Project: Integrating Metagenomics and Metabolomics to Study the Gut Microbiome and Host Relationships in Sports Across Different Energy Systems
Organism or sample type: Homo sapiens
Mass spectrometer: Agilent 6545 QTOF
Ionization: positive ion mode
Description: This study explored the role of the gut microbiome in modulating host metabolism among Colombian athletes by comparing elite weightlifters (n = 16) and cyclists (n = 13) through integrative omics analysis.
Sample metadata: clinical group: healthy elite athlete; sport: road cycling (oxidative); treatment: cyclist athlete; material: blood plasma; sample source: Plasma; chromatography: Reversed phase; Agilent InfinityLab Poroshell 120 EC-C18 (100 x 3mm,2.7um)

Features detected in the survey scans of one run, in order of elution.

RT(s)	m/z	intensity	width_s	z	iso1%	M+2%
614	125.000	1.1e3	7	-	-	-
615	429.300	3.8e3	5	-	-	-
615	107.085	2.0e3	7	-	-	-
615	228.268	1.6e3	8	-	-	-
615	360.327	1.3e3	8	-	-	-
616	106.086	7.0e3	4	-	-	-
616	87.925	1.3e3	6	-	-	-
616	209.154	1.1e3	15	-	-	-
618	272.296	5.9e3	5	-	-	-
618	93.984	1.3e3	13	-	-	-
619	353.263	1.2e3	9	-	-	-
620	282.280	4.0e3	5	-	-	-
620	512.335	3.3e3	4	-	-	-
620	128.951	1.3e3	30	-	-	-
621	75.946	4.6e3	97	-	-	-
621	476.277	3.8e3	4	-	-	-
622	480.308	1.7e3	4	-	-	-
622	72.946	1.5e3	90	-	-	-
622	85.943	1.4e3	32	-	-	-
622	102.947	1.2e3	13	-	-	-
623	516.306	1.3e3	7	-	-	-
624	500.278	6.2e3	4	1	25	-
624	382.272	3.5e3	7	-	-	-
624	540.305	1.9e3	8	-	-	-
625	265.179	1.1e3	9	-	-	-
625	284.296	1.1e3	7	-	-	-
626	297.186	2.3e3	5	-	-	-
626	315.197	1.5e3	4	-	-	-
627	374.328	1.7e3	4	-	-	-
627	470.290	1.2e3	6	-	-	-
628	564.307	2.5e3	4	-	-	-
628	476.278	2.1e3	5	-	-	-
628	416.338	1.7e3	5	-	-	-
628	242.285	1.4e3	6	-	-	-
629	77.039	3.5e3	6	-	-	-
629	106.086	2.1e3	4	-	-	-
629	105.044	1.8e3	6	-	-	-
629	95.049	1.2e3	9	-	-	-
630	298.311	3.6e3	5	-	-	-
630	255.138	2.7e3	6	-	-	-
630	360.328	1.8e3	4	-	-	-
630	415.211	1.6e3	7	-	-	-
630	300.291	1.5e3	5	-	-	-
631	121.064	2.3e3	88	-	-	-
631	314.305	1.5e3	10	-	-	-
631	482.325	1.3e3	4	-	-	-
632	509.336	4.7e3	4	1	20	-
632	104.107	2.4e3	11	-	-	-
633	258.280	5.7e3	5	1	18	-
633	272.295	4.7e3	5	-	-	-
633	151.039	2.4e3	4	-	-	-
633	357.280	2.2e3	5	-	-	-
633	337.273	1.5e3	5	-	-	-
633	483.221	1.2e3	7	-	-	-
633	118.098	1.2e3	44	-	-	-
634	305.117	7.1e3	5	1	28	-
634	360.348	5.7e3	4	1	20	-
634	452.278	5.1e3	4	1	32	-
634	478.266	2.3e3	4	-	-	-
635	257.305	3.4e3	5	-	-	-
635	112.100	1.4e3	13	-	-	-
635	195.121	1.3e3	20	-	-	-
635	344.279	2.4e3	5	-	-	-
636	71.940	2.6e3	12	-	-	-
637	422.327	5.7e3	3	1	22	-
637	604.281	2.2e3	5	-	-	-
637	661.229	1.8e3	5	-	-	-
637	476.313	1.8e3	3	-	-	-
637	242.284	1.7e3	8	-	-	-
637	361.275	1.3e3	5	-	-	-
637	140.068	1.2e3	10	-	-	-
638	104.107	6.5e3	5	-	-	-
638	585.271	6.4e3	5	1	23	-
638	584.263	4.2e3	6	-	-	-
638	536.293	3.5e3	4	-	-	-
638	593.242	3.1e3	4	1	47	-
638	632.276	2.8e3	4	1	55	-
638	583.213	2.6e3	4	1	43	50
638	532.281	2.5e3	4	-	-	-
638	466.356	1.7e3	4	-	-	-
638	641.171	1.4e3	6	-	-	-
638	457.234	1.3e3	4	-	-	-
638	583.256	1.1e3	6	-	-	-
639	504.307	1.5e3	6	-	-	-
639	121.072	1.2e3	41	-	-	-
639	177.127	1.2e3	14	-	-	-
640	223.064	6.0e3	6	-	-	-
640	281.051	5.2e3	4	-	-	-
640	225.043	3.1e3	6	-	-	-
640	344.316	2.1e3	4	-	-	-
640	297.083	1.4e3	6	-	-	-
640	207.033	1.2e3	5	-	-	-
642	495.371	1.7e3	10	-	-	-
643	544.340	2.8e3	5	-	-	-
643	105.034	2.5e3	5	-	-	-
643	299.306	2.4e3	4	-	-	-
643	282.279	1.9e3	5	-	-	-
643	230.247	1.6e3	4	-	-	-
644	118.943	1.2e3	13	-	-	-
645	279.232	1.4e3	7	-	-	-
645	286.311	1.3e3	4	-	-	-
645	93.956	1.0e3	11	-	-	-
645	79.940	1.0e3	8	-	-	-
646	314.307	5.7e3	4	-	-	-
646	296.294	3.3e3	5	-	-	-
646	412.322	3.0e3	4	-	-	-
646	492.309	1.3e3	4	-	-	-
647	418.307	3.5e3	4	-	-	-
649	304.319	1.6e3	5	-	-	-
649	158.154	1.3e3	15	-	-	-
650	235.206	2.1e3	16	-	-	-
651	295.228	4.8e3	6	-	-	-
651	269.118	3.7e3	5	-	-	-
651	409.220	2.4e3	5	-	-	-
652	277.216	1.9e3	10	-	-	-
652	442.352	1.1e3	6	-	-	-
652	98.951	1.1e3	14	-	-	-
653	526.294	7.6e3	4	1	26	-
653	609.230	5.7e3	5	1	48	36
653	385.275	4.5e3	4	-	-	-
653	640.285	3.5e3	4	-	-	-
653	200.201	2.4e3	5	-	-	-
653	242.286	1.9e3	5	-	-	-
653	621.304	1.6e3	5	-	-	-
653	667.187	1.3e3	4	-	-	-
654	98.984	7.0e3	6	-	-	-
654	502.330	6.0e3	5	1	37	-
654	1063.635	5.2e3	4	-	-	-
654	483.249	4.4e3	4	-	-	-
654	658.292	3.9e3	5	1	30	-
654	574.260	3.9e3	4	-	-	-
654	630.297	2.7e3	4	-	-	-
654	829.321	2.6e3	4	-	-	-
654	687.246	2.3e3	4	-	-	-
654	622.265	2.1e3	4	-	-	-
654	865.343	1.9e3	4	1	63	-
654	588.315	1.8e3	4	-	-	-
654	642.247	1.8e3	4	-	-	-
654	677.216	1.5e3	6	-	-	-
654	625.246	1.4e3	5	-	-	-
654	643.282	1.3e3	5	-	-	-
654	240.100	1.3e3	5	-	-	-
654	760.636	1.2e3	16	-	-	-
654	228.269	1.1e3	66	-	-	-
654	335.166	1.1e3	7	-	-	-
654	646.267	1.1e3	5	-	-	-
654	585.282	1.1e3	4	-	-	-
654	615.263	1.1e3	5	-	-	-
655	571.213	2.1e3	3	-	-	-
655	386.328	1.2e3	10	-	-	-
655	674.266	1.0e3	4	-	-	-
656	643.255	2.9e3	7	-	-	-
656	524.295	2.8e3	4	-	-	-
656	116.972	2.4e3	13	-	-	-
657	586.308	2.9e3	4	-	-	-
657	633.228	2.5e3	4	-	-	-
657	682.288	1.7e3	4	-	-	-
657	646.474	1.6e3	4	-	-	-
657	526.329	1.5e3	4	-	-	-
657	558.420	1.3e3	6	-	-	-
657	598.260	1.2e3	4	-	-	-
658	514.396	1.6e3	4	-	-	-
658	122.054	1.4e3	15	-	-	-
658	470.369	1.2e3	6	-	-	-
659	921.945	1.1e3	10	-	-	-
661	397.310	2.5e3	4	-	-	-
661	279.280	1.5e3	5	-	-	-
661	67.998	1.5e3	14	-	-	-
661	415.321	1.3e3	4	-	-	-
662	293.176	4.3e3	4	-	-	-
662	219.175	1.3e3	5	-	-	-
663	263.237	1.2e3	23	-	-	-
663	279.232	1.1e3	10	-	-	-
664	500.275	7.2e3	4	1	30	-
664	385.274	4.9e3	4	-	-	-
664	460.283	4.2e3	4	-	-	-
664	577.210	2.2e3	5	-	-	-
664	823.296	1.3e3	4	-	-	-
665	508.340	5.0e3	5	1	36	-
665	780.553	3.9e3	5	-	-	-
665	804.551	3.5e3	6	-	-	-
665	330.278	1.9e3	4	-	-	-
666	609.229	3.5e3	9	1	54	-
666	640.284	1.6e3	10	-	-	-
667	1083.639	5.8e3	5	1	56	-
667	483.249	4.0e3	7	1	37	-
667	604.293	3.6e3	6	1	28	-
667	577.262	2.5e3	5	-	-	-
667	817.957	2.3e3	4	-	-	-
667	801.984	1.8e3	4	-	-	-
667	557.786	1.5e3	7	-	-	-
668	806.464	7.1e3	4	2	148	-
668	125.000	6.8e3	5	-	-	-
668	574.260	6.4e3	5	1	34	64
668	1068.633	6.3e3	4	-	-	-
668	539.314	5.9e3	4	2	52	-
668	258.111	5.0e3	5	-	-	-
668	531.325	4.8e3	4	2	70	-
668	532.322	4.4e3	4	-	-	-
668	865.342	4.2e3	5	1	42	-
